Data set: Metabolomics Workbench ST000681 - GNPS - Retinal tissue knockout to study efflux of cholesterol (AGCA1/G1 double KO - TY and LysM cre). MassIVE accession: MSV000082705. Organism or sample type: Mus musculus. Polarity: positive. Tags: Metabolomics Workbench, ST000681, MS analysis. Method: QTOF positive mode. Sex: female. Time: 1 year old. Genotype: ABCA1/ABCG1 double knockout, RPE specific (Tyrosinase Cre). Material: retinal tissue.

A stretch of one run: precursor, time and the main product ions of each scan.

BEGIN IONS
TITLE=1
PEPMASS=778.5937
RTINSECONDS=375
184.0720 4
579.5355 11
623.5033 100
778.5937 20
END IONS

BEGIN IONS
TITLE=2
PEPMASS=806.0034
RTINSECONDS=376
184.0730 100
361.2719 7
623.4988 6
649.5197 98
747.4949 4
796.5642 34
END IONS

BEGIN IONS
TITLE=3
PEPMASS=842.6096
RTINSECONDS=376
184.0729 30
185.0764 5
699.5372 5
700.5382 9
701.5410 79
784.5858 93
810.5948 100
END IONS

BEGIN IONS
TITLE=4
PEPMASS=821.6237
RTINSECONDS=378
184.0733 100
185.0762 17
579.5365 65
818.9680 7
END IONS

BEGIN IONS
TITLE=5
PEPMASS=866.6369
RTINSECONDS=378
184.0730 23
725.5505 100
808.5856 89
858.6027 79
END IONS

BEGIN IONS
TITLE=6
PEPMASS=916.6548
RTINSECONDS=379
184.0736 10
725.5510 100
808.5875 53
858.6019 43
866.5716 79
916.6478 13
END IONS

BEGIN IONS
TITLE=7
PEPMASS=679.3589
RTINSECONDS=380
579.5347 100
649.5184 61
679.3678 12
END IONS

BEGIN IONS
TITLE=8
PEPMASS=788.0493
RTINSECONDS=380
184.0732 10
579.5362 100
603.5356 12
747.5766 6
END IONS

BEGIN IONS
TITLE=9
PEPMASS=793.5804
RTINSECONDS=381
184.0735 16
185.0762 3
579.5373 4
603.5353 3
608.5623 2
647.5026 1
650.5248 4
651.5288 3
652.5312 19
735.5715 3
785.5925 1
787.5905 5
788.5096 1
788.6002 9
791.0580 1
793.5871 100
END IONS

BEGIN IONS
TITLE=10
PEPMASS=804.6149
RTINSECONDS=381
184.0733 22
652.5285 23
746.5692 25
793.5930 100
804.6069 31
END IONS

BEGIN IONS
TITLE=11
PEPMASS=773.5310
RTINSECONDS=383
124.9980 5
184.0728 100
713.5970 4
731.6014 22
END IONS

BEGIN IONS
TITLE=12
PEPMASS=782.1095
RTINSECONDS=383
184.0723 49
731.6042 4
773.5070 5
773.5873 100
END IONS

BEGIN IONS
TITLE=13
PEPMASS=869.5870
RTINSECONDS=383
184.0733 15
726.5505 5
727.5576 5
728.5611 29
773.5789 29
782.5698 100
811.6015 8
869.5797 49
END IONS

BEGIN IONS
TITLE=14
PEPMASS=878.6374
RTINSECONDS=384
184.0726 24
726.5524 10
727.5578 10
728.5595 72
773.5914 19
782.5651 83
811.5981 19
820.5851 28
869.5770 100
END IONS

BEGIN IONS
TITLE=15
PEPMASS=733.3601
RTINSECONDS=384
184.0728 100
185.0758 41
186.0775 19
715.6036 9
731.2727 5
END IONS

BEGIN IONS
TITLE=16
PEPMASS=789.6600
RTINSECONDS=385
184.0734 29
339.2887 6
625.5217 62
649.5169 4
731.6105 9
766.5671 26
772.5151 6
772.5842 100
END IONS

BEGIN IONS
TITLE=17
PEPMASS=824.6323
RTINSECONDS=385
184.0730 33
607.5610 4
651.5331 38
734.5720 78
766.5758 6
792.5911 100
END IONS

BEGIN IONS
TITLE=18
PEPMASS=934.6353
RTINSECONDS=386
184.0730 18
734.5698 2
806.5701 6
834.6014 36
862.6275 14
934.6359 100
END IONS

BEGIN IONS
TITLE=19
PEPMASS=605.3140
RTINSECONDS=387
117.0101 13
347.1703 2
403.2412 1
575.3046 28
603.6652 2
605.3145 100
END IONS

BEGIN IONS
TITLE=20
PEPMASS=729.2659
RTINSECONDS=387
575.3097 33
605.3159 100
605.5477 13
END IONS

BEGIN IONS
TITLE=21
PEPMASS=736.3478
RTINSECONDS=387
124.9994 7
184.0721 100
185.0744 52
186.0760 31
605.3171 6
734.2305 12
END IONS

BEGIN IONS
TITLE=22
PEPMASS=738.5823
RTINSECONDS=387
184.0728 29
185.0758 14
186.0770 13
187.0803 3
738.5812 100
END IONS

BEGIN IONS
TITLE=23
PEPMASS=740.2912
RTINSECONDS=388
184.0726 17
185.0756 9
186.0775 9
737.5795 26
738.5825 100
END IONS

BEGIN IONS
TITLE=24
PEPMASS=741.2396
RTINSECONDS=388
184.0714 5
599.5043 7
737.5776 19
738.5840 100
END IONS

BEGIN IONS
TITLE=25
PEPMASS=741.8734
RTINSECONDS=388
184.0722 12
599.5056 5
601.5140 10
737.5761 19
738.5785 100
END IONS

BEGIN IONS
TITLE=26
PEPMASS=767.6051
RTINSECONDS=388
184.0723 36
185.0753 5
266.2840 8
279.2673 6
339.2883 5
340.2923 5
364.2618 23
385.2736 64
607.5074 11
625.5194 7
626.5232 100
748.5327 11
END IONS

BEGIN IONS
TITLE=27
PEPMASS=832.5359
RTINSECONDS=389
184.0726 10
490.2736 5
491.2741 6
626.5242 6
631.5633 5
675.5353 100
767.5751 17
816.5558 82
END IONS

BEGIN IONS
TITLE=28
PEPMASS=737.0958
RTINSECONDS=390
184.0730 100
185.0762 31
186.0775 18
732.6121 64
END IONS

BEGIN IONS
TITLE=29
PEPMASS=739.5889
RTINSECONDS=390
184.0731 43
185.0760 16
186.0781 13
736.5806 45
737.5815 100
739.5848 25
END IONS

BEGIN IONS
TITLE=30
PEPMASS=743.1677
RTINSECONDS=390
184.0731 46
601.5195 100
602.5233 61
734.5703 40
735.5714 10
736.5817 4
737.5776 8
739.5849 5
END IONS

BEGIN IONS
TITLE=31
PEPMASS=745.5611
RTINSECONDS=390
184.0732 49
185.0757 5
601.5188 41
602.5233 76
604.5269 5
697.4764 5
734.5699 78
735.5757 16
737.5804 4
742.5668 55
743.5692 100
END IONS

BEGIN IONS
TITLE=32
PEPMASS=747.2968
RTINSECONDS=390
184.0729 48
185.0761 4
551.5013 5
573.4836 9
601.5207 27
602.5222 50
604.5335 6
697.4783 12
734.5681 100
735.5741 20
736.5933 4
742.5651 35
743.5646 80
745.5912 76
END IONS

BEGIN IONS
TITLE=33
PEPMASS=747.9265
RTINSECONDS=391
266.2841 5
279.2682 5
364.2609 57
385.2736 100
508.2826 10
607.5085 36
730.5180 6
END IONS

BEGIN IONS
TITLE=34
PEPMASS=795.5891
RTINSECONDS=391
184.0715 7
364.2610 11
365.2647 13
366.2661 6
385.2733 23
386.2780 43
387.2803 35
579.5336 56
609.5240 69
737.5820 6
750.5383 100
778.5596 10
END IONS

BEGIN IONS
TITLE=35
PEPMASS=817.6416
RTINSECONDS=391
184.0727 20
385.2730 5
386.2777 11
387.2778 9
579.5350 100
609.5236 33
632.5682 11
676.5399 72
734.5643 71
737.5783 11
750.5362 61
778.5612 14
795.5988 93
END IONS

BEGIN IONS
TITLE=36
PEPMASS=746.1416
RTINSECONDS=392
184.0729 31
279.2665 12
285.2484 4
311.2592 84
364.2605 28
533.4873 16
607.5043 39
674.5148 100
END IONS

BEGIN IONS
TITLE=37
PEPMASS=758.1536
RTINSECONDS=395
184.0735 100
185.0760 5
724.5266 5
744.5986 4
END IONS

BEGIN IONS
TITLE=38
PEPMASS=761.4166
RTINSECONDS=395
86.0973 4
124.9998 10
184.0730 100
184.8565 8
184.9659 5
185.0750 39
497.3439 5
759.1663 22
END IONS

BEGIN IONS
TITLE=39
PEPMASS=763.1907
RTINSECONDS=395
184.0736 100
185.0768 37
186.0782 23
END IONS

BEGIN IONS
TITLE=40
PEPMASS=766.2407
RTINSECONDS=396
184.0740 25
185.0764 10
186.0779 7
625.5216 17
762.5948 12
763.5988 100
END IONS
